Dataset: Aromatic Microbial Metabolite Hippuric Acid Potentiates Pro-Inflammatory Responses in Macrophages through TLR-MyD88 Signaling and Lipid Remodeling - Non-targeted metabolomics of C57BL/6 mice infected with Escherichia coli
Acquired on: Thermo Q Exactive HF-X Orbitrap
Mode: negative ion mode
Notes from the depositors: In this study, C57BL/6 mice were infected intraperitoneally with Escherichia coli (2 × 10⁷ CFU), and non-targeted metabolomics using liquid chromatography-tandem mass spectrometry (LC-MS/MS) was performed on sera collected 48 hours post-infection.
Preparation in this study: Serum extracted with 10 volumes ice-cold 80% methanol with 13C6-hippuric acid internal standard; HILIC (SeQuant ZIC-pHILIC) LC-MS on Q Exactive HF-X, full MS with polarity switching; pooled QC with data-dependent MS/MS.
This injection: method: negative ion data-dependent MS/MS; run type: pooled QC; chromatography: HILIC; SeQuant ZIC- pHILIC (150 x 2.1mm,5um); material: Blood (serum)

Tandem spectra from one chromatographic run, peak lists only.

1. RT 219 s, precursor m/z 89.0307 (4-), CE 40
msms = [(71.014, 100), (84.398, 32), (87.009, 46), (125.232, 31), (322.748, 36), (349.871, 33)]

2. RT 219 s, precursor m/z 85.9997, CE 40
msms = [(64.528, 2), (73.183, 2), (81.123, 2), (86.000, 100)]

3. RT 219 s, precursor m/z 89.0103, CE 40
msms = [(50.538, 32), (55.591, 34), (58.876, 30), (71.014, 100), (76.641, 31), (77.376, 34), (87.009, 85)]

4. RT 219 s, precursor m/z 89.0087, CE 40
msms = [(69.042, 61), (71.014, 100), (87.009, 90)]

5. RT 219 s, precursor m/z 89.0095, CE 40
msms = [(71.014, 100), (87.009, 79)]

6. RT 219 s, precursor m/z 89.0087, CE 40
msms = [(71.014, 100), (87.009, 75)]

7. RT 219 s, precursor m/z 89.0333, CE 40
msms = [(71.014, 100), (87.009, 73)]

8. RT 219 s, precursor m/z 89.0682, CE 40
msms = [(71.014, 100), (87.009, 73)]

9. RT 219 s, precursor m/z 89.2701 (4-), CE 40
msms = [(71.014, 90), (76.145, 64), (82.376, 64), (87.009, 100), (91.292, 66), (136.549, 64), (148.713, 59), (157.942, 66)]

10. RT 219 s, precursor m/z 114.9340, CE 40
msms = [(97.931, 32), (114.934, 100)]

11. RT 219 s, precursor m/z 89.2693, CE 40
msms = [(66.472, 35), (71.014, 100), (87.009, 55)]

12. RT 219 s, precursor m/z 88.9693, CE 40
msms = [(71.014, 100), (87.009, 74)]

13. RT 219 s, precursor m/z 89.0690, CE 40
msms = [(71.014, 100), (73.983, 47), (85.966, 49), (87.008, 91)]

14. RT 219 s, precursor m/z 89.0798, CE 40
msms = [(71.014, 83), (87.009, 100)]

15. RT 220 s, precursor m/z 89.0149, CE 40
msms = [(71.014, 100), (72.993, 14), (87.009, 61)]

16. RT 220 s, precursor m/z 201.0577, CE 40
msms = [(115.021, 100), (201.058, 59)]

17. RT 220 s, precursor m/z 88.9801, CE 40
msms = [(52.987, 32), (71.014, 100), (87.009, 82)]

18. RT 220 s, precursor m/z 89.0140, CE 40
msms = [(71.014, 100), (76.034, 28), (81.031, 27), (87.009, 78)]

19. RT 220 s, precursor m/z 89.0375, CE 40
msms = [(71.014, 100), (87.009, 78)]

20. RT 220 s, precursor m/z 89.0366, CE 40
msms = [(71.014, 100), (87.009, 68)]

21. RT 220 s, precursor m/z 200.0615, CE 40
msms = [(99.926, 8), (114.024, 100), (115.021, 6), (200.061, 53)]

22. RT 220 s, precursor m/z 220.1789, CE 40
msms = [(55.036, 1), (55.047, 1), (71.014, 1), (88.040, 1), (130.981, 4), (148.053, 5), (148.991, 22), (205.124, 23), (220.179, 100)]

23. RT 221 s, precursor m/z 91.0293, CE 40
msms = [(59.967, 3), (74.991, 57), (91.029, 100)]

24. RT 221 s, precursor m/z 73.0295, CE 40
msms = [(50.344, 2), (60.342, 2), (69.496, 2), (73.029, 100)]

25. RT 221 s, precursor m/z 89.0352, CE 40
msms = [(56.897, 26), (71.014, 100), (87.009, 53)]

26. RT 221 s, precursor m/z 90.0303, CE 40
msms = [(50.426, 3), (61.836, 2), (72.017, 4), (86.066, 3), (90.028, 100)]

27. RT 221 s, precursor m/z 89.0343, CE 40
msms = [(71.014, 100), (87.009, 72)]

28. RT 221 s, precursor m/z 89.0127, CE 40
msms = [(71.014, 100), (87.009, 96)]

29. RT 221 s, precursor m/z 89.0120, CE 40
msms = [(105.588, 91), (142.537, 100), (268.757, 98), (330.007, 96), (333.205, 93), (621.408, 100)]

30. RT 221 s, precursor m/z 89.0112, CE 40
msms = [(71.014, 100), (87.009, 84)]

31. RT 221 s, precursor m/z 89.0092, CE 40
msms = [(71.014, 100), (87.009, 69)]

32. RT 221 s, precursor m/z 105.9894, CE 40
msms = [(59.996, 100), (61.006, 7), (78.959, 30), (105.990, 12)]

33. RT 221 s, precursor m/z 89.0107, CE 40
msms = [(71.014, 100), (87.009, 46)]

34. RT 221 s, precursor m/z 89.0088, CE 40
msms = [(52.980, 24), (67.013, 27), (71.014, 100), (87.009, 34)]

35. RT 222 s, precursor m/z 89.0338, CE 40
msms = [(71.014, 100), (87.009, 79)]

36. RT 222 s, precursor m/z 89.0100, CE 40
msms = [(71.014, 100), (87.009, 77)]

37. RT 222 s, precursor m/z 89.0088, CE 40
msms = [(71.014, 100), (87.009, 73)]

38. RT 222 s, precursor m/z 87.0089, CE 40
msms = [(87.009, 100), (87.045, 41)]

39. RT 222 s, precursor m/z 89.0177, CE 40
msms = [(58.698, 21), (71.014, 100), (72.634, 23), (87.009, 61)]

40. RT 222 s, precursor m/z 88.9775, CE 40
msms = [(71.014, 100), (87.009, 68)]

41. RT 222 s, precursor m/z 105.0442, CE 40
msms = [(50.494, 60), (59.014, 78), (61.018, 100), (80.986, 63)]

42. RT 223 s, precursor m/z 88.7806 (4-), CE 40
msms = [(53.291, 19), (54.215, 20), (66.584, 22), (71.014, 85), (87.009, 100), (95.647, 26), (144.070, 24)]

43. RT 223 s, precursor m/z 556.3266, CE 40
msms = [(50.899, 17), (78.959, 92), (125.000, 24), (126.111, 19), (152.996, 53), (180.018, 19), (231.204, 25), (255.234, 100), (409.236, 60), (411.684, 19), (435.252, 25)]

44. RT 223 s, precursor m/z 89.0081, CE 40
msms = [(51.657, 41), (71.014, 100), (87.009, 88)]

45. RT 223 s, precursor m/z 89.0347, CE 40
msms = [(71.014, 100), (72.993, 16), (87.009, 87)]

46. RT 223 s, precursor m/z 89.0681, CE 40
msms = [(71.014, 100), (87.009, 69)]

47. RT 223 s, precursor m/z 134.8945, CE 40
msms = [(90.923, 2), (99.926, 5), (107.050, 1), (134.895, 100)]

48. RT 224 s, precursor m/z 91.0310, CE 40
msms = [(59.967, 4), (74.991, 62), (84.895, 2), (91.029, 100)]

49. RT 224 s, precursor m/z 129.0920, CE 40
msms = [(71.750, 25), (104.719, 15), (125.997, 17), (129.092, 100)]

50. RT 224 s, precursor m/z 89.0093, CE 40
msms = [(71.014, 100), (83.972, 29), (87.009, 80)]

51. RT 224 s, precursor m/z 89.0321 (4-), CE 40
msms = [(69.809, 33), (70.722, 27), (71.014, 100), (79.651, 29), (87.009, 77), (107.768, 30), (136.612, 32), (157.859, 30), (208.959, 30), (330.220, 31), (334.891, 30), (335.669, 31)]

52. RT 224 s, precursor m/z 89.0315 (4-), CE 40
msms = [(53.164, 30), (71.014, 100), (76.389, 30), (87.009, 64), (163.459, 34), (178.293, 37), (248.585, 29)]

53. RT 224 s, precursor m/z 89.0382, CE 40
msms = [(71.014, 100), (87.009, 72)]

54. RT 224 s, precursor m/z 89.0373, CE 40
msms = [(71.014, 100), (87.009, 73)]

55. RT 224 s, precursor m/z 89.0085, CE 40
msms = [(71.014, 100), (87.009, 72)]

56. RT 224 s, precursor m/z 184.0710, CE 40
msms = [(98.976, 4), (140.081, 100), (140.896, 4), (184.071, 76)]

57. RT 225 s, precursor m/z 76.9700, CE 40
msms = [(59.967, 3), (59.985, 1), (76.970, 100)]

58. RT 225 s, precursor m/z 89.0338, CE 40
msms = [(65.972, 41), (66.997, 46), (71.014, 98), (87.009, 100)]

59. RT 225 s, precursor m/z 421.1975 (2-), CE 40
msms = [(63.063, 40), (78.959, 42), (94.432, 50), (116.929, 57), (118.460, 40), (127.051, 83), (130.088, 100), (184.074, 73), (227.118, 50), (241.056, 45), (288.692, 45), (421.198, 98), (532.008, 47)]

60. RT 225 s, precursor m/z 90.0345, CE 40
msms = [(53.814, 73), (72.017, 100)]
